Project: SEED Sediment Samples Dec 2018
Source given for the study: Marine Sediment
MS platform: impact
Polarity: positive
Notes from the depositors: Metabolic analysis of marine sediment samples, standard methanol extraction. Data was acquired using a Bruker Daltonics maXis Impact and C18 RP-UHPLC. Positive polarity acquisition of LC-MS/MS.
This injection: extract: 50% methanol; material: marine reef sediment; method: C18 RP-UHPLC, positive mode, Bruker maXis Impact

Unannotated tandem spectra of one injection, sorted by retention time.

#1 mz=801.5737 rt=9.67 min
MZ	INTENSITY (%)
801.571	100
226.951	1

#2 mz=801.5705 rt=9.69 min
MZ	INTENSITY (%)
801.570	100

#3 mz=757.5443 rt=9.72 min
MZ	INTENSITY (%)
757.544	100

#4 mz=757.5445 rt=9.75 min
MZ	INTENSITY (%)
757.544	100
226.951	1

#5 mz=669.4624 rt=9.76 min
MZ	INTENSITY (%)
669.466	100
226.951	72
200.952	61
158.964	40
90.977	11
328.892	7
667.402	7
311.292	6
190.924	5
394.883	5

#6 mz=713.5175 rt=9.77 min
MZ	INTENSITY (%)
713.518	100

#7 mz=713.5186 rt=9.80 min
MZ	INTENSITY (%)
713.518	100
200.951	1
226.952	1
174.953	1
216.922	1

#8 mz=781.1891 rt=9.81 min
MZ	INTENSITY (%)
781.188	100
200.953	5
226.950	4
216.923	3
158.963	3
218.921	2
336.927	2
90.978	2
378.911	1
310.927	1
174.954	1
446.898	1
242.940	1

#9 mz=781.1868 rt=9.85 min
MZ	INTENSITY (%)
781.187	100
226.951	50
216.921	34
200.952	30
158.962	20
336.929	15
378.913	13
310.927	12
242.939	11
174.954	9
218.918	6
446.905	6
370.885	6
352.907	6

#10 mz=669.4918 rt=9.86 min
MZ	INTENSITY (%)
669.488	100
226.952	57
200.951	48
158.964	24
90.975	7
326.894	6
311.296	6
227.956	5
667.400	5
216.924	5
184.888	4
294.940	4
666.641	4
190.923	4

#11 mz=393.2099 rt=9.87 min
MZ	INTENSITY (%)
393.210	100
90.975	14
158.965	6
391.192	3

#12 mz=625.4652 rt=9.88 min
MZ	INTENSITY (%)
625.465	100
622.029	22
623.031	6
540.009	3
226.952	2
158.963	1
477.989	1
216.922	1
393.969	1
558.013	1
413.975	1
475.997	1
90.976	1
541.008	1
